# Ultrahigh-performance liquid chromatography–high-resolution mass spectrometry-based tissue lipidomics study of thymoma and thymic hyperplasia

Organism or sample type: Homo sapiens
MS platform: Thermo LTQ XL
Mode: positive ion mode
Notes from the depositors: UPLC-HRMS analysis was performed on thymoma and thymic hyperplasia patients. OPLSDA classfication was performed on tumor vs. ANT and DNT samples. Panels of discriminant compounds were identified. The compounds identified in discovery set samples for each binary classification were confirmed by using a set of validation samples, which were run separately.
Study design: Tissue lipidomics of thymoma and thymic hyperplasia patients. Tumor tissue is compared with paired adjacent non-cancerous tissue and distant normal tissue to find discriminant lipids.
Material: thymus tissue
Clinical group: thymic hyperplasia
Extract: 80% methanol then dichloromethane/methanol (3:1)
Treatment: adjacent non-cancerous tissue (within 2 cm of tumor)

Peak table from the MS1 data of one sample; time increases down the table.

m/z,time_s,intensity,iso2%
198.085,848,2.1e4,-
918.693,848,1.3e4,-
814.783,848,1.1e4,-
813.762,849,4.0e4,-
869.681,849,2.6e4,-
814.652,850,4.3e4,-
384.325,850,1.1e4,-
826.164,850,1.1e4,-
813.743,851,4.3e4,-
384.336,851,2.5e4,-
868.678,852,4.2e4,-
384.356,852,3.5e4,-
787.700,852,3.4e4,-
813.811,852,1.8e4,-
813.658,852,8.4e4,-
813.612,852,3.1e4,-
832.661,854,2.3e4,-
744.590,854,1.9e4,-
842.662,855,9.8e4,-
800.617,855,8.2e4,-
198.079,855,2.2e4,-
792.665,855,1.2e4,-
813.728,856,4.3e4,-
680.582,856,2.8e4,-
902.698,857,2.7e4,-
844.605,858,3.9e4,-
198.081,858,2.0e4,-
813.629,858,1.9e4,-
338.330,858,1.3e4,-
784.667,859,7.3e4,-
818.589,859,5.0e4,-
593.597,859,2.3e4,-
787.639,859,2.3e4,-
592.602,859,2.3e4,61
824.614,860,3.1e4,-
675.675,860,2.5e4,-
706.598,860,1.6e4,-
429.416,860,1.3e4,-
792.566,861,3.5e4,-
826.631,861,1.6e4,-
